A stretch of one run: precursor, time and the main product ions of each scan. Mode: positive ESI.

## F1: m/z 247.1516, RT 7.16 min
strong (>30%): 124.0611 148.0641
medium (5-30%): 107.0312 83.0301

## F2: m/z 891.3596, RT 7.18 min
strong (>30%): 891.3596
medium (5-30%): 415.1387
weak (<5%): 499.1993 416.1445

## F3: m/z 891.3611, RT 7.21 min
strong (>30%): 891.3620
medium (5-30%): 738.5537 415.1372 739.4500 753.4725 158.9406 172.9582 587.5560 855.3516
weak (<5%): 226.9383

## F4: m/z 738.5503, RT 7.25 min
strong (>30%): 738.5494
medium (5-30%): 198.9569 519.2548 587.5468
weak (<5%): 214.9508 240.9496 228.9665 475.2337 520.2498 172.9590

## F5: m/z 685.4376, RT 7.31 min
strong (>30%): 685.4371
weak (<5%): 519.2541 104.9637 172.9594 228.9697 214.9517 186.9773 520.2524 240.9501 184.8699

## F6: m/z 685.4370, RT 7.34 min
strong (>30%): 685.4373
weak (<5%): 519.2587 104.9642 214.9500 683.4214 520.2613 186.9745 172.9590 200.9321 128.9298

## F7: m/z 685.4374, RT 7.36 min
strong (>30%): 685.4371
weak (<5%): 519.2584 254.9666 104.9610 214.9528 172.9592 228.9675

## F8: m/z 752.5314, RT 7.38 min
strong (>30%): 752.5306 685.4417
medium (5-30%): 198.9567 519.2593 686.4400 524.3150 510.2985 88.0807 214.9494 520.2642

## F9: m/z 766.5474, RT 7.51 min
strong (>30%): 766.5477
medium (5-30%): 524.3163 525.3217
weak (<5%): 685.4370 138.0312 168.0445 102.0997 686.4410 526.3235 126.0298

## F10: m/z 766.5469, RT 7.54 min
strong (>30%): 766.5477
medium (5-30%): 524.3174 525.3201
weak (<5%): 138.0304 126.0291 226.0530 168.0447 204.0695 144.0427 685.4415

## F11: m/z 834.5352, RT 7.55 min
strong (>30%): 766.5472 767.5500
medium (5-30%): 768.5504 524.3184 685.4403
weak (<5%): 525.3224

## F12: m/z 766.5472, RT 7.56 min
strong (>30%): 766.5466
medium (5-30%): 524.3164 525.3205
weak (<5%): 138.0305 226.0530 168.0444 186.0559 126.0290 526.3241 204.0687

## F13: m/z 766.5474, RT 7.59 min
strong (>30%): 766.5468
medium (5-30%): 524.3170 525.3231 138.0307
weak (<5%): 168.0442 126.0290 226.0519 186.0576 510.2979 284.0991

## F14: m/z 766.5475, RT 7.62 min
strong (>30%): 766.5468
medium (5-30%): 524.3154 525.3207
weak (<5%): 138.0308 168.0446 226.0516 685.4373 102.0987 126.0280 144.0434

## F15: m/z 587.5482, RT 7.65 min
strong (>30%): 587.5474
medium (5-30%): 519.2581 520.2628
weak (<5%): 254.9686 186.9757 176.0445 585.5291 104.9647 184.8684 123.0158

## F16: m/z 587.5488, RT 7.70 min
strong (>30%): 587.5485
medium (5-30%): 519.2575 520.2643
weak (<5%): 585.5280 176.0464 104.9642 184.8667 186.9782 521.2609 90.9481

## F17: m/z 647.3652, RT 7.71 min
strong (>30%): 647.3651
weak (<5%): 172.9563 214.9493 186.9760 104.9645 176.0443 240.9505 228.9691 519.2630 254.9650

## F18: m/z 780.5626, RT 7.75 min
strong (>30%): 780.5615
medium (5-30%): 524.3162 538.3327 525.3214
weak (<5%): 138.0311 539.3310 168.0448 226.0523 126.0285 284.0980

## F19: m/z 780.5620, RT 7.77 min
strong (>30%): 780.5624
medium (5-30%): 524.3156 538.3326 525.3199
weak (<5%): 138.0309 226.0531 168.0435 539.3350 126.0288 526.3231

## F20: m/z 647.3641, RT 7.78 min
strong (>30%): 647.3630
medium (5-30%): 608.4188
weak (<5%): 645.5065 240.9473 609.4166 228.9702 585.5389 181.0634 172.9584 104.9656

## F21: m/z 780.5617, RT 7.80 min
strong (>30%): 780.5614
medium (5-30%): 524.3168 538.3336 525.3203
weak (<5%): 138.0303 539.3355 168.0439 126.0301 226.0521 144.0413

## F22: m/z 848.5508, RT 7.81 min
strong (>30%): 780.5610 781.5638
medium (5-30%): 782.5667 524.3157
weak (<5%): 538.3320

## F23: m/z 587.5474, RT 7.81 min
strong (>30%): 587.5461
medium (5-30%): 519.2583 520.2623
weak (<5%): 585.5270 176.0432 585.4711 521.2642 104.9640 184.9625

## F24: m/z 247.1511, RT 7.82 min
strong (>30%): 124.0612 148.0632
medium (5-30%): 165.0897 125.0658 107.0321 149.0639

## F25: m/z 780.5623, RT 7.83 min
strong (>30%): 780.5613
medium (5-30%): 524.3172 538.3328 138.0314
weak (<5%): 525.3190 539.3362 168.0445 126.0288 226.0525 186.0572

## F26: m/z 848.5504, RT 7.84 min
strong (>30%): 780.5627 781.5667
medium (5-30%): 782.5648 524.3161 538.3303
weak (<5%): 685.4344

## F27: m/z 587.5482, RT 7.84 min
strong (>30%): 587.5459 519.2572
medium (5-30%): 520.2612 585.4478
weak (<5%): 104.9633 186.9768 585.5239 176.0458 521.2654 318.9093

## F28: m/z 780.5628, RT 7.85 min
strong (>30%): 780.5631
medium (5-30%): 524.3182 538.3332 138.0306 525.3198
weak (<5%): 539.3372 126.0295 168.0444 226.0535 284.0986

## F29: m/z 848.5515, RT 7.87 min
strong (>30%): 780.5618 781.5657
medium (5-30%): 782.5670 524.3188
weak (<5%): 538.3335

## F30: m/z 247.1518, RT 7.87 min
strong (>30%): 124.0608
medium (5-30%): 148.0643 125.0636 165.0925
weak (<5%): 83.0291

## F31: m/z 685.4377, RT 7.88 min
strong (>30%): 685.4372
weak (<5%): 519.2550 683.3495

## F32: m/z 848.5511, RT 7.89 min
strong (>30%): 780.5620 781.5656
medium (5-30%): 782.5687 524.3168

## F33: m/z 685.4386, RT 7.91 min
strong (>30%): 685.4390
weak (<5%): 519.2526 647.3605 214.9524

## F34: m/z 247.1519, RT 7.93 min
strong (>30%): 124.0613
medium (5-30%): 148.0648 165.0929 125.0654 107.0312

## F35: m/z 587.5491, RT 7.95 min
strong (>30%): 587.5486 519.2592
medium (5-30%): 520.2682 585.4534 104.9643
weak (<5%): 521.2616 585.5231 214.9532 172.9603 237.0960

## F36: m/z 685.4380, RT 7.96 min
strong (>30%): 685.4374
weak (<5%): 519.2599 186.9726 104.9630

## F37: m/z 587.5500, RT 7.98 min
strong (>30%): 587.5487 519.2601
medium (5-30%): 520.2637 585.4479 104.9645
weak (<5%): 172.9560 123.0917 176.0464 186.9755 585.5264

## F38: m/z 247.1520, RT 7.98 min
strong (>30%): 124.0608
medium (5-30%): 148.0639 165.0933 83.0282 125.0599
weak (<5%): 107.0331

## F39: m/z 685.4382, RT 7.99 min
strong (>30%): 685.4374
weak (<5%): 519.2517 186.9759

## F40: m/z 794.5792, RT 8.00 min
strong (>30%): 794.5783
medium (5-30%): 524.3174 552.3488
weak (<5%): 138.0312 525.3199 553.3539 168.0459 226.0518 126.0287 186.0577

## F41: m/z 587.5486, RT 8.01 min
strong (>30%): 587.5472 519.2585
medium (5-30%): 520.2629 585.4438
weak (<5%): 172.9591 585.5294 585.3727 104.9636 176.0448 90.9472

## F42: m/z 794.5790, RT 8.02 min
strong (>30%): 794.5784
medium (5-30%): 524.3148 552.3499
weak (<5%): 525.3212 138.0306 553.3505 126.0291 168.0439 204.0681 226.0505

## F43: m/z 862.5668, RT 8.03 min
strong (>30%): 794.5775 795.5802
medium (5-30%): 796.5847
weak (<5%): 524.3179

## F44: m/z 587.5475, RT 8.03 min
strong (>30%): 587.5485
medium (5-30%): 519.2603 585.4488 520.2619
weak (<5%): 521.2636 104.9630 585.5194 186.9798 172.9585 529.3812

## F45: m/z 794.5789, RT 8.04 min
strong (>30%): 794.5779
medium (5-30%): 524.3163 552.3488 525.3177
weak (<5%): 138.0311 553.3521 226.0525 168.0436 538.3309 186.0560

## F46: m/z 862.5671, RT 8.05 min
strong (>30%): 794.5789 795.5817
medium (5-30%): 796.5848 524.3163

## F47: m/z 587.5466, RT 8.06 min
strong (>30%): 587.5477
medium (5-30%): 519.2571 585.4471 520.2639
weak (<5%): 585.5315 123.0919 172.9571 176.0450 104.9638 186.9741

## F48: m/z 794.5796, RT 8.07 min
strong (>30%): 794.5792
medium (5-30%): 524.3181 552.3496
weak (<5%): 525.3215 138.0315 538.3344 168.0450 226.0532 553.3539 126.0298

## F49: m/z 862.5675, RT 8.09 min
strong (>30%): 794.5798 795.5841
medium (5-30%): 796.5833 524.3163

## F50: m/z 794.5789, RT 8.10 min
strong (>30%): 794.5781
medium (5-30%): 524.3169 552.3513 138.0321
weak (<5%): 525.3199 553.3517 538.3320 168.0451 126.0282 226.0540

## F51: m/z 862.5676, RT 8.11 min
strong (>30%): 794.5782 795.5821
medium (5-30%): 796.5879 524.3163

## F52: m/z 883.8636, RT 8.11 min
strong (>30%): 883.8656 869.6022
medium (5-30%): 869.3529 880.6169 880.3614 869.8547 869.1022 870.1040 881.3530 796.5743

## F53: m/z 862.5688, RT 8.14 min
strong (>30%): 794.5785 795.5806
medium (5-30%): 796.5872 524.3183

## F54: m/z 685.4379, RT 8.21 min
strong (>30%): 685.4372
weak (<5%): 683.4216

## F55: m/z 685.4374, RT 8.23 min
strong (>30%): 685.4368

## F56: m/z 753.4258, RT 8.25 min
strong (>30%): 685.4374 686.4420
medium (5-30%): 687.4443 88.0815

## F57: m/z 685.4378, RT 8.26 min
strong (>30%): 685.4370

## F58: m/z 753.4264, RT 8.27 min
strong (>30%): 685.4367 686.4405
medium (5-30%): 88.0816 687.4444

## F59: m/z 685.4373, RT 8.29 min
strong (>30%): 685.4366

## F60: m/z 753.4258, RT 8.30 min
strong (>30%): 685.4373 686.4401
medium (5-30%): 687.4457 88.0813

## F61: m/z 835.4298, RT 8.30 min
strong (>30%): 685.4370 686.4401
medium (5-30%): 687.4457

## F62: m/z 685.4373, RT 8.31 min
strong (>30%): 685.4368

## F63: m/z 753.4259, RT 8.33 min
strong (>30%): 685.4362 686.4391
medium (5-30%): 687.4443 88.0816

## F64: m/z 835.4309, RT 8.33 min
strong (>30%): 685.4371 686.4391
medium (5-30%): 687.4421

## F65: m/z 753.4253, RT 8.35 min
strong (>30%): 685.4360 686.4400
medium (5-30%): 687.4456 88.0818

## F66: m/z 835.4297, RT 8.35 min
strong (>30%): 685.4366 686.4395
medium (5-30%): 687.4444

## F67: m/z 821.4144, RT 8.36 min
strong (>30%): 685.4366 686.4397
medium (5-30%): 687.4418 158.1320

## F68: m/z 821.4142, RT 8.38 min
strong (>30%): 685.4364 686.4399
medium (5-30%): 687.4417 158.1318

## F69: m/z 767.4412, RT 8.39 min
strong (>30%): 685.4369 686.4401 102.0993
medium (5-30%): 687.4414

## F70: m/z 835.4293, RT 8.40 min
strong (>30%): 685.4368 686.4410
medium (5-30%): 687.4433

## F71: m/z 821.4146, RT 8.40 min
strong (>30%): 685.4373 686.4403
medium (5-30%): 687.4449 158.1317

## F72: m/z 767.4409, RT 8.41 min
strong (>30%): 685.4357 686.4407
medium (5-30%): 102.0991 687.4439

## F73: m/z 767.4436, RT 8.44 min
strong (>30%): 685.4382 686.4391
medium (5-30%): 102.0992 687.4440

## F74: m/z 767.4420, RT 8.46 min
strong (>30%): 685.4370 686.4418
medium (5-30%): 102.0994 687.4457

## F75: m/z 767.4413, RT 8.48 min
strong (>30%): 685.4346 686.4395 102.0988
medium (5-30%): 687.4435

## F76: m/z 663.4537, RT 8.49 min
strong (>30%): 495.2615 551.3257 439.1979
medium (5-30%): 496.2679 552.3286 608.3898 607.3955 104.9645 383.1381 519.2586

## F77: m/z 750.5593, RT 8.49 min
strong (>30%): 685.4357 686.4401
medium (5-30%): 88.0815 687.4415

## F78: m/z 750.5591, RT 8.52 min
strong (>30%): 685.4352 686.4393
medium (5-30%): 88.0816 687.4398

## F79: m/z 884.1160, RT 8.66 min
strong (>30%): 884.1127
medium (5-30%): 869.3484 869.6023 869.1108 869.8504 880.3543 880.6116 870.1033 880.8561 512.6700

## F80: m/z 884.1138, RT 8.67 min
strong (>30%): 884.1136
medium (5-30%): 869.6050 880.6050 869.8558 869.3453 880.8605 870.0963 435.2808 226.9344 686.4418

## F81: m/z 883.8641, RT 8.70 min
strong (>30%): 883.8661
medium (5-30%): 869.3535 880.6057 869.5986 880.8651 869.8544 869.1110 473.9748 880.1033 880.3561

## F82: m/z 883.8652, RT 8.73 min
strong (>30%): 883.8632
medium (5-30%): 880.6112 869.6030 880.3593 869.3505 869.8513 869.1028 880.8604 881.6126 570.7096

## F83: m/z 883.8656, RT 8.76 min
strong (>30%): 883.8662
medium (5-30%): 869.3551 880.3552 869.6035 870.1023 869.8613 881.1111 880.8681 880.6110 880.1093

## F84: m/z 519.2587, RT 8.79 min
strong (>30%): 519.2595
medium (5-30%): 123.0905 517.4682
weak (<5%): 444.3744 517.3738 172.9592 517.3027 445.3792 123.0150 446.3882

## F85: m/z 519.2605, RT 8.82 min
strong (>30%): 519.2601
medium (5-30%): 123.0922 517.4732
weak (<5%): 444.3777 446.3923 176.0467 517.3724 186.9780 209.0603 82.0415

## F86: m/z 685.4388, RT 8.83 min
strong (>30%): 685.4380

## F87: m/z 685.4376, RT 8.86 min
strong (>30%): 685.4373

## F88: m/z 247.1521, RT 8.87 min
strong (>30%): 124.0606
medium (5-30%): 148.0642 165.0892 107.0326 105.0003 166.9864 189.0904

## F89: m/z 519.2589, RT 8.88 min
strong (>30%): 519.2578
medium (5-30%): 517.4709
weak (<5%): 444.3830 104.9654 517.3568 123.0898 186.9753 437.1860 172.9660 378.3293

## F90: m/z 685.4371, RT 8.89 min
strong (>30%): 685.4369

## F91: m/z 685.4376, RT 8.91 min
strong (>30%): 685.4375

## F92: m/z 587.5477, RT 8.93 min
strong (>30%): 587.5472 519.2603
medium (5-30%): 520.2590 585.5339 172.9610
weak (<5%): 176.0460 186.9758 104.9650 90.9462 585.3669

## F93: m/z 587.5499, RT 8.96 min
strong (>30%): 587.5497 519.2595
medium (5-30%): 585.5369 520.2610
weak (<5%): 186.9766 521.2652 90.9470 584.5031 584.5411 448.4187

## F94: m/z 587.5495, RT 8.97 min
strong (>30%): 587.5485 519.2600
medium (5-30%): 520.2642 585.5334 176.0459
weak (<5%): 104.9643 514.4523 521.2718 90.9476 172.9594

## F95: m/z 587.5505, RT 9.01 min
strong (>30%): 587.5485 519.2574
medium (5-30%): 520.2635 585.5299 104.9648 186.9751 521.2610
weak (<5%): 90.9460 172.9578 584.5242

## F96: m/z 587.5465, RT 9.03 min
strong (>30%): 587.5490 519.2597
medium (5-30%): 520.2621 585.5334 104.9639
weak (<5%): 172.9592 521.2616 90.9474

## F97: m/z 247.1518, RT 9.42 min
strong (>30%): 124.0612
medium (5-30%): 148.0632 165.0908 107.0338 120.0526
weak (<5%): 84.0495 149.0696 125.0645

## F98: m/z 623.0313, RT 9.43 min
strong (>30%): 540.0033 623.0314 477.9853 558.0153
medium (5-30%): 393.9646 475.9891 455.9825 415.9662 331.9440 413.9700

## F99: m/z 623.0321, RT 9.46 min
strong (>30%): 540.0039 623.0320 477.9863 558.0136
medium (5-30%): 393.9639 475.9897 455.9821 415.9652 413.9704 331.9423

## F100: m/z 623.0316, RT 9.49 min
strong (>30%): 540.0039 623.0313 477.9855 558.0139
medium (5-30%): 393.9641 475.9901 455.9813 413.9702 415.9658 331.9448

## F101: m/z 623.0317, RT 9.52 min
strong (>30%): 540.0037 623.0309 477.9853 558.0135
medium (5-30%): 393.9632 475.9894 455.9816 415.9670 413.9716 331.9434

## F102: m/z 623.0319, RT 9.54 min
strong (>30%): 540.0039 623.0317 477.9848 558.0152
medium (5-30%): 475.9896 393.9638 455.9821 413.9714 415.9659 331.9435

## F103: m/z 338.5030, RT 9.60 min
strong (>30%): 110.0436 292.9727 274.9627 244.1508 256.9498
medium (5-30%): 70.0320 147.0896 98.9465 84.0495 129.0770

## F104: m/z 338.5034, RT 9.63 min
strong (>30%): 110.0438 292.9733 244.1506 70.0315 129.0760 274.9623 84.0494
medium (5-30%): 147.0895 130.0612 256.9512

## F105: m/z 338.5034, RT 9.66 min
strong (>30%): 110.0437 244.1509 292.9741 70.0323
medium (5-30%): 129.0768 147.0897 274.9626 98.9463 84.0495 256.9495

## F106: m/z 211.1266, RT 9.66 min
strong (>30%): 110.0442 70.0315 154.0509
medium (5-30%): 211.1253 93.0155 138.1035 83.0287 98.0312 156.0564 132.9337

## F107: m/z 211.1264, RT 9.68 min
strong (>30%): 110.0435
medium (5-30%): 70.0320 98.0312 138.1040 211.1267 83.0294 154.0511 93.0146 114.0646 183.1312

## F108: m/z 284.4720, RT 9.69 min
strong (>30%): 110.0437 156.0544 211.1009
medium (5-30%): 235.1032 70.0318 228.1297 169.0775 207.1050 162.0797 111.0467

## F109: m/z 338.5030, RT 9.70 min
strong (>30%): 110.0439 244.1500
medium (5-30%): 129.0772 292.9738 84.0494 70.0320 274.9617 130.0609 147.0894 98.9462

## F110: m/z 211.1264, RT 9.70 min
strong (>30%): 110.0437
medium (5-30%): 154.0513 93.0148 211.1254 70.0318 83.0287 156.0547 98.0309 138.1039 114.0642

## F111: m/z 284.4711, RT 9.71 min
strong (>30%): 110.0438 211.1017 156.0548 235.1028
medium (5-30%): 228.1294 70.0318 169.0798 162.0804 185.0838 207.1060

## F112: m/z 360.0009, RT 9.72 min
strong (>30%): 292.9741 256.9507 110.0438 274.9610 129.0772
medium (5-30%): 84.0501 98.9454 120.0548 70.0318 156.0529

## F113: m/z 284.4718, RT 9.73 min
strong (>30%): 110.0439 211.1012 156.0540
medium (5-30%): 235.1034 228.1302 207.1054 70.0322 162.0802 217.0911 185.0822

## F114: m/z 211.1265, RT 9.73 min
strong (>30%): 110.0439 70.0320
medium (5-30%): 98.0311 154.0507 93.0149 83.0290 211.1259 114.0645 156.0534 162.0805

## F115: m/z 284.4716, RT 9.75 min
strong (>30%): 110.0438 211.1016 156.0542 235.1038
medium (5-30%): 228.1287 70.0322 152.0486 207.1063 83.0283 169.0769

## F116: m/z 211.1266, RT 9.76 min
strong (>30%): 110.0432 70.0320
medium (5-30%): 83.0293 138.1036 154.0502 93.0143 211.1260 162.0801 156.0544 98.0326

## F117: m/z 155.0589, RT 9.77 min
strong (>30%): 72.9041
medium (5-30%): 150.9462 132.9346 70.0327 127.0612 82.0339 155.0593 90.9173 142.9310 88.9373

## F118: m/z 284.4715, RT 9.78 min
strong (>30%): 110.0437 156.0540 211.1015 235.1038
medium (5-30%): 70.0318 228.1296 207.1060 162.0809 152.0483 185.0841

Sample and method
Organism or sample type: Paenibacillus
Mass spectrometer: impact HD
Study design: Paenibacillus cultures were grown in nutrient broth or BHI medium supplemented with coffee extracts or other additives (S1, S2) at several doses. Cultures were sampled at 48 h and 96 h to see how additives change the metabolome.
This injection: time: 48 h; material: bacterial culture extract; medium: Nutrient Broth
Title: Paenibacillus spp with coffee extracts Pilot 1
